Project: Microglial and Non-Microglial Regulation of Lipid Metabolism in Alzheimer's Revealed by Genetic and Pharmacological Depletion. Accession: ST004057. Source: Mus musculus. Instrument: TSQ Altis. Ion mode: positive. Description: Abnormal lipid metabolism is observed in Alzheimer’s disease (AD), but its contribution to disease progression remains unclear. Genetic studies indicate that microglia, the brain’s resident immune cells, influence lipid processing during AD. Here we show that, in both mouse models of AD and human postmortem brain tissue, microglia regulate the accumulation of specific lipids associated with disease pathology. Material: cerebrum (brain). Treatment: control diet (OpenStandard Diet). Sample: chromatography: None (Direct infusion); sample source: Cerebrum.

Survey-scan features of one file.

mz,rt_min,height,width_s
308.2,0.29,1.8e4,6
531.5,0.29,1.8e4,10
445.4,0.29,1.8e4,5
497.3,0.29,1.6e4,6
446.3,0.29,1.6e4,9
376.5,0.29,1.5e4,4
515.2,0.29,1.4e4,5
504.4,0.29,1.3e4,10
539.3,0.29,1.3e4,8
452.2,0.29,1.1e4,2
556.9,0.29,9.1e3,2
226.0,0.31,3.0e4,5
577.3,0.31,2.6e4,3
584.2,0.31,2.6e4,3
581.4,0.31,2.1e4,9
570.7,0.31,1.7e4,10
580.3,0.31,1.6e4,7
587.4,0.31,1.3e4,9
207.1,0.32,1.2e5,7
211.1,0.32,1.0e5,6
233.0,0.32,7.7e4,7
348.2,0.32,7.5e4,6
293.1,0.32,6.9e4,4
229.1,0.32,4.7e4,4
341.2,0.32,4.3e4,6
210.1,0.32,3.5e4,3
205.1,0.32,3.5e4,6
362.3,0.32,3.4e4,2
304.2,0.32,3.4e4,6
552.3,0.32,2.7e4,6
359.9,0.32,2.7e4,3
548.1,0.32,2.6e4,6
359.0,0.32,2.5e4,8
430.3,0.32,2.3e4,4
431.2,0.32,2.3e4,7
467.2,0.32,2.1e4,2
434.4,0.32,2.0e4,4
549.4,0.32,2.0e4,3
466.3,0.32,1.9e4,5
550.4,0.32,1.9e4,6
452.7,0.32,1.7e4,4
456.6,0.32,1.6e4,12
202.9,0.32,1.5e4,6
553.8,0.32,1.4e4,8
268.2,0.32,1.4e4,6
524.3,0.32,1.3e4,10
238.2,0.32,1.3e4,9
432.4,0.32,1.2e4,5
316.0,0.32,7.4e3,8
408.3,0.33,3.4e4,7
345.2,0.33,3.4e4,6
336.1,0.33,3.1e4,6
400.9,0.33,3.1e4,6
482.3,0.33,3.1e4,4
359.2,0.33,2.9e4,12
481.3,0.33,2.8e4,5
449.4,0.33,2.7e4,10
489.3,0.33,2.5e4,6
563.5,0.33,2.1e4,6
255.1,0.33,2.0e4,6
462.4,0.33,1.5e4,4
288.2,0.33,1.5e4,7
470.9,0.33,1.3e4,2
498.6,0.33,1.2e4,3
496.5,0.33,1.2e4,8
550.0,0.33,1.1e4,9
572.4,0.33,1.0e4,9
599.4,0.35,3.4e4,3
460.3,0.35,3.0e4,7
593.4,0.35,2.5e4,7
569.1,0.35,2.4e4,2
573.5,0.35,2.3e4,7
521.3,0.35,2.2e4,5
492.3,0.35,1.9e4,6
594.4,0.35,1.9e4,6
465.0,0.35,1.8e4,8
500.3,0.35,1.5e4,6
399.0,0.35,1.5e4,5
533.4,0.35,1.5e4,7
558.5,0.35,1.0e4,6
361.5,0.35,9.2e3,6
364.6,0.36,5.5e4,6
433.4,0.36,3.0e4,7
590.5,0.36,2.8e4,7
491.2,0.36,2.4e4,3
320.1,0.36,2.4e4,7
369.3,0.36,2.3e4,8
493.4,0.36,2.2e4,6
453.2,0.36,2.0e4,9
486.3,0.36,1.7e4,8
374.2,0.36,1.6e4,6
490.4,0.36,1.6e4,5
298.1,0.36,1.5e4,9
412.4,0.36,1.5e4,8
340.1,0.36,1.3e4,15
512.4,0.36,1.3e4,5
316.3,0.36,1.2e4,8
480.2,0.36,1.2e4,10
360.8,0.36,1.2e4,6
484.6,0.36,1.1e4,6
218.3,0.36,1.0e4,11
537.8,0.36,1.0e4,5
259.8,0.36,4.4e3,7
313.1,0.37,6.2e4,6
425.1,0.37,6.0e4,6
394.4,0.37,4.1e4,4
399.6,0.37,3.6e4,3
407.3,0.37,2.8e4,6
424.2,0.37,2.6e4,4
427.3,0.37,2.6e4,6
396.1,0.37,2.5e4,7
383.7,0.37,2.3e4,6
328.3,0.37,2.3e4,7
419.0,0.37,2.2e4,6
464.4,0.37,1.9e4,10
554.4,0.37,1.9e4,7
517.4,0.37,1.5e4,10
514.8,0.37,1.4e4,7
498.1,0.37,1.2e4,4
527.6,0.37,1.0e4,14
504.8,0.37,6.6e3,8
291.2,0.39,1.0e5,3
224.2,0.39,2.5e4,5
409.3,0.39,2.1e4,6
438.3,0.39,2.0e4,2
450.9,0.39,1.4e4,6
567.9,0.39,1.3e4,6
533.2,0.39,1.3e4,5
323.9,0.39,1.0e4,6
581.8,0.39,9.6e3,7
515.6,0.39,9.0e3,5
260.2,0.39,5.3e3,6
378.5,0.40,1.2e4,5
472.3,0.40,1.0e4,6
299.1,0.41,3.0e4,6
411.1,0.41,2.5e4,5
306.1,0.41,2.3e4,6
396.4,0.41,2.2e4,6
457.4,0.41,2.2e4,5
474.3,0.41,2.0e4,6
495.3,0.41,9.6e3,6
492.5,0.41,9.0e3,5
523.6,0.41,8.4e3,6
371.7,0.43,4.7e3,4
419.2,0.44,4.5e4,4
258.1,0.44,1.5e4,4
498.7,0.44,1.4e4,3
557.3,0.44,1.4e4,4
578.5,0.44,6.4e3,2
364.2,0.47,3.0e4,4
372.4,0.47,1.5e4,3
275.1,0.48,7.3e4,5
266.2,0.48,3.0e4,6
407.2,0.48,2.7e4,3
324.3,0.48,1.1e4,3
238.1,0.48,1.0e4,3
